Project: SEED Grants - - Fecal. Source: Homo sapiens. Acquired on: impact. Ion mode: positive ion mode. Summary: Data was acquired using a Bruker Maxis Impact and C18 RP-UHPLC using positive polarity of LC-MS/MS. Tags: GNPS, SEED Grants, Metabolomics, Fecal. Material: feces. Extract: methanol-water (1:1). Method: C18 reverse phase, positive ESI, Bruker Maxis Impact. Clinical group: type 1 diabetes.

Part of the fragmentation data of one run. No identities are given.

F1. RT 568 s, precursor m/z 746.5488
dominant [over 50%] at m/z 725.5159, 725.8538, 726.1886.
major [15 to 50%] at m/z 726.5194, 743.5119.
minor [4 to 15%] at m/z 117.0943, 337.1140, 389.2632, 447.3041, 563.3931, 621.4357, 679.4755, 725.7673, 726.0074, 726.8555, 737.5214, 743.0217, 743.1245, 743.7103, 744.0145, 744.5203, 744.8524.

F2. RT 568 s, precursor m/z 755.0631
dominant [over 50%] at m/z 447.3043, 736.2676, 736.5196, 736.7650, 751.5322, 751.7154, 751.9139, 752.5213.
major [15 to 50%] at m/z 117.0954, 157.1110, 186.1302, 337.1171, 389.2634, 505.3498, 563.3890, 621.4390, 679.4802, 725.5239, 736.0157, 752.1170, 753.0079, 753.4982.

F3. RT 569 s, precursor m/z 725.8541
dominant [over 50%] at m/z 725.8550.
major [15 to 50%] at m/z 722.6207.
minor [4 to 15%] at m/z 723.6238.
trace [up to 4%] at m/z 117.0958, 175.1390, 409.2795, 409.7832, 438.3021, 447.3073, 467.3253, 467.8250, 496.3467, 496.8472, 505.3477, 525.3644, 563.3917, 621.4379, 679.4782, 721.6155, 722.5166, 722.9006, 723.5155.

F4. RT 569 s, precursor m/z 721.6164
dominant [over 50%] at m/z 721.6172.
trace [up to 4%] at m/z 351.2348, 380.2596, 389.2653, 409.2780, 409.7816, 438.3027, 438.8063, 447.3066, 467.3237, 467.8248, 496.3490, 496.8448, 505.3537, 525.3687, 554.8909, 583.4118, 679.4833, 703.2457, 703.4981, 718.4966, 719.5034.

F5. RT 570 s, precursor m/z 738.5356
dominant [over 50%] at m/z 736.0162, 736.2691, 736.5245, 736.7682.
major [15 to 50%] at m/z 380.2598, 438.3012, 496.3446, 679.4853, 735.5117, 737.0192.
minor [4 to 15%] at m/z 117.0951, 389.2637, 409.2809, 438.8048, 447.3063, 467.3248, 505.3487, 563.3947, 621.4367, 725.2642, 725.5209, 735.1854.

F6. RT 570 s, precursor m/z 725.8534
dominant [over 50%] at m/z 725.8547.
major [15 to 50%] at m/z 722.6203.
minor [4 to 15%] at m/z 723.6227.
trace [up to 4%] at m/z 380.2585, 389.2635, 409.2810, 438.3004, 438.8023, 447.3068, 467.3261, 467.8245, 496.3465, 496.8453, 525.3698, 525.8655, 554.3885, 621.4422, 679.4782, 721.6177, 722.5001, 723.5036.

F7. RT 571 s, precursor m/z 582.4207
dominant [over 50%] at m/z 582.4213.
minor [4 to 15%] at m/z 579.4163, 580.4286.
trace [up to 4%] at m/z 90.9815, 240.9273, 267.1615, 280.2761, 298.2844, 330.8991, 520.7920.

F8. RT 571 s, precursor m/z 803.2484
dominant [over 50%] at m/z 803.2473.
minor [4 to 15%] at m/z 783.5478, 783.8007, 784.0490, 800.5730, 801.5614.
trace [up to 4%] at m/z 438.3011, 467.3270, 496.3454, 732.6663, 736.5513, 737.5214, 784.2923, 787.1339, 787.3373, 787.5333, 799.5273, 799.6155, 800.2324, 801.0450, 801.2427, 801.3500.

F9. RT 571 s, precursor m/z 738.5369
dominant [over 50%] at m/z 736.0165, 736.2682, 736.5226, 736.7703.
major [15 to 50%] at m/z 438.3033, 679.4770, 735.5150, 737.0201, 738.5266.
minor [4 to 15%] at m/z 117.0947, 157.1087, 389.2623, 409.2737, 447.3071, 467.3266, 467.8279, 496.3469, 505.3463, 583.4116, 621.4366, 725.2601, 725.5120.

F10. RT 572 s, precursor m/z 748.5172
dominant [over 50%] at m/z 725.5211, 725.8538, 726.1902.
major [15 to 50%] at m/z 726.5231, 726.8594, 745.5348.
minor [4 to 15%] at m/z 117.0953, 337.1156, 736.0165, 736.2657, 736.7617, 744.8703, 745.2005, 745.2778, 746.5190, 746.8566, 746.9589, 748.5220.
trace [up to 4%] at m/z 447.3029, 496.3426, 714.2543, 727.1959.

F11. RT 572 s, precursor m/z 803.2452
dominant [over 50%] at m/z 803.2454.
minor [4 to 15%] at m/z 732.6724, 783.5522, 783.7975, 784.0497, 800.5820, 801.5715.
trace [up to 4%] at m/z 389.2609, 409.2814, 438.2996, 467.3261, 496.3484, 525.3672, 554.3873, 737.5311, 784.3001, 786.9445, 795.5663, 799.5425, 799.5818, 800.2463, 800.9103.

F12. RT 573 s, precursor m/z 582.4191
dominant [over 50%] at m/z 582.4212.
minor [4 to 15%] at m/z 240.9261, 330.9016, 579.4074, 579.4610, 580.4217.
trace [up to 4%] at m/z 226.9626, 308.9167, 329.2520.

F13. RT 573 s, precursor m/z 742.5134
dominant [over 50%] at m/z 742.5179.
major [15 to 50%] at m/z 725.5170, 739.5184.
minor [4 to 15%] at m/z 389.2619, 447.3045, 467.8240, 505.3468, 563.3994, 679.4767, 725.0073, 725.2574, 725.7624, 725.8560, 726.0062, 726.5134, 737.5270, 739.5897, 739.7643, 740.0231, 740.5211, 740.5772.
trace [up to 4%] at m/z 525.8685.

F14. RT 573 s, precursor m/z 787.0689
dominant [over 50%] at m/z 787.0646.
major [15 to 50%] at m/z 784.0520.
minor [4 to 15%] at m/z 772.7941, 783.5499, 783.7979, 784.2966, 784.5478.
trace [up to 4%] at m/z 184.0771, 621.4396, 757.5354, 769.5298, 769.7291, 772.5287, 773.0421, 773.2950, 783.6170, 783.9016, 784.2393, 784.6154, 784.7910, 784.8998, 785.2408.

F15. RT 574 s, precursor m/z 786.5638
dominant [over 50%] at m/z 786.5652.
minor [4 to 15%] at m/z 783.5523, 783.7988, 784.0486, 784.3008.
trace [up to 4%] at m/z 184.0796, 365.1491, 505.3472, 621.4340, 679.4804, 769.5281, 769.7314, 772.5356, 772.7943, 773.0490, 773.2925, 783.3013, 783.8855, 784.5514, 784.6151, 784.8032, 785.0451.

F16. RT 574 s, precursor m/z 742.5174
dominant [over 50%] at m/z 742.5194.
major [15 to 50%] at m/z 725.5205, 739.5247, 739.5923.
minor [4 to 15%] at m/z 389.2640, 447.3058, 621.4310, 679.4837, 725.0176, 725.2538, 725.7650, 725.8575, 726.0133, 737.5172, 738.5256, 739.2053, 739.7673, 740.0292, 740.2644, 740.5151, 740.5953, 740.8488.

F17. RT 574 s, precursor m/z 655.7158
dominant [over 50%] at m/z 337.1162, 338.1203, 655.7130.
major [15 to 50%] at m/z 652.4584.
minor [4 to 15%] at m/z 339.1215, 365.1509, 447.3030, 467.3260, 525.3843, 635.4279, 652.2415, 652.4010, 652.5270, 652.9597, 653.4446, 653.5159, 653.6087, 653.8047, 653.9642, 654.1193.

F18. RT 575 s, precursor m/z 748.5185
dominant [over 50%] at m/z 725.5187, 725.8550, 726.1894.
major [15 to 50%] at m/z 726.5216, 726.8574.
minor [4 to 15%] at m/z 727.1986, 736.0217, 736.5135, 744.8716, 745.1969, 745.5258, 745.8701, 746.3114, 746.5178, 746.7659, 748.5184.
trace [up to 4%] at m/z 505.3527, 714.5011, 736.2692, 745.0122, 746.1838, 746.6256.

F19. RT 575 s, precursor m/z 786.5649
dominant [over 50%] at m/z 786.5643.
minor [4 to 15%] at m/z 783.8005, 784.0513.
trace [up to 4%] at m/z 117.0962, 184.0798, 365.1498, 389.2654, 447.3059, 505.3461, 563.3916, 621.4360, 772.7918, 773.0460, 783.5475, 783.6119, 783.8976, 784.2399, 784.3015, 784.5514, 784.6201, 784.7980, 784.8970.

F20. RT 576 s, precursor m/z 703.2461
dominant [over 50%] at m/z 703.2468.
major [15 to 50%] at m/z 226.9590, 365.1476, 701.4902, 701.5295.
minor [4 to 15%] at m/z 158.9691, 308.3067, 366.1502, 687.2765, 687.6749, 688.7464, 699.5434, 699.7322, 699.8763, 699.9876, 700.2305, 700.4943, 701.0064, 701.1492.

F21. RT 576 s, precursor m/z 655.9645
dominant [over 50%] at m/z 655.9702.
major [15 to 50%] at m/z 337.1151, 338.1184.
minor [4 to 15%] at m/z 157.1224, 216.9306, 233.0871, 339.1246, 340.1192, 365.1426, 409.2816, 467.8210, 496.8452, 504.3466, 652.4121, 652.4619, 652.9407, 653.1124, 653.4631, 653.6932, 653.9677, 654.1133, 654.4525.

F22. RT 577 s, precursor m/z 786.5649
dominant [over 50%] at m/z 786.5643.
trace [up to 4%] at m/z 117.0956, 184.0807, 389.2644, 447.3075, 505.3500, 563.3957, 679.4790, 737.5217, 783.5538, 783.7988, 783.8976, 784.0491, 784.3028, 784.5505, 784.6253, 784.7986.

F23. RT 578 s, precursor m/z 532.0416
dominant [over 50%] at m/z 532.0415.
minor [4 to 15%] at m/z 158.9717, 275.1733.
trace [up to 4%] at m/z 261.1497, 529.3659, 529.8450, 530.3865.

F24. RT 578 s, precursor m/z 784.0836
dominant [over 50%] at m/z 117.0966, 175.1399, 186.1301, 389.2615, 447.3087, 505.3521, 563.3953, 621.4405, 679.4809, 725.5161, 737.5269, 769.5284, 769.7253, 780.2902, 780.5457, 780.8795, 781.2086, 781.5557, 782.5541.
major [15 to 50%] at m/z 184.0819, 233.1825, 337.1158.

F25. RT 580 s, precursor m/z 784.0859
dominant [over 50%] at m/z 117.0954, 175.1383, 233.1832, 389.2639, 447.3062, 505.3536, 563.3941, 621.4373, 679.4802, 725.5293, 725.8597, 737.5258, 780.5453, 781.5550, 782.5413.
major [15 to 50%] at m/z 157.1100, 184.0813, 186.1324, 365.1505, 680.4892, 781.0427.

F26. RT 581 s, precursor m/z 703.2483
dominant [over 50%] at m/z 703.2483.
major [15 to 50%] at m/z 226.9597, 365.1495, 699.9987, 701.4851.
minor [4 to 15%] at m/z 158.9684, 655.4482, 687.0771, 687.4737, 688.7293, 693.6793, 699.4987, 699.8777, 700.4786, 700.5737, 700.7257, 701.1483.
trace [up to 4%] at m/z 468.3116, 700.8325.

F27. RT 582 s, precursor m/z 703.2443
dominant [over 50%] at m/z 703.2458.
major [15 to 50%] at m/z 226.9595, 701.4850.
minor [4 to 15%] at m/z 158.9707, 365.1486, 687.2829, 687.4747, 687.6862, 699.8801, 699.9897, 700.4982, 700.9898, 701.1506.
trace [up to 4%] at m/z 362.9391, 687.4254, 700.5550, 701.2280.

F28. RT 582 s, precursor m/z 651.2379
dominant [over 50%] at m/z 337.1168.
major [15 to 50%] at m/z 338.1194.
minor [4 to 15%] at m/z 648.4630, 649.2501, 649.4536, 649.5183.
trace [up to 4%] at m/z 339.1182, 467.3185, 648.7833, 649.0380, 649.6582.

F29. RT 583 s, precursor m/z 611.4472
dominant [over 50%] at m/z 611.4460.
minor [4 to 15%] at m/z 423.3710, 608.1819, 608.4333, 608.6766.
trace [up to 4%] at m/z 226.9613, 337.1092, 357.2117, 424.3789, 607.9309, 608.5133, 609.4363, 609.4755.

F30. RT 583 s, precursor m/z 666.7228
dominant [over 50%] at m/z 663.4831, 666.7233.
major [15 to 50%] at m/z 664.4858, 664.5737.
minor [4 to 15%] at m/z 158.9713, 226.9619, 467.3247, 496.3480, 591.3784, 612.4345, 663.2028, 663.8019, 663.9566.
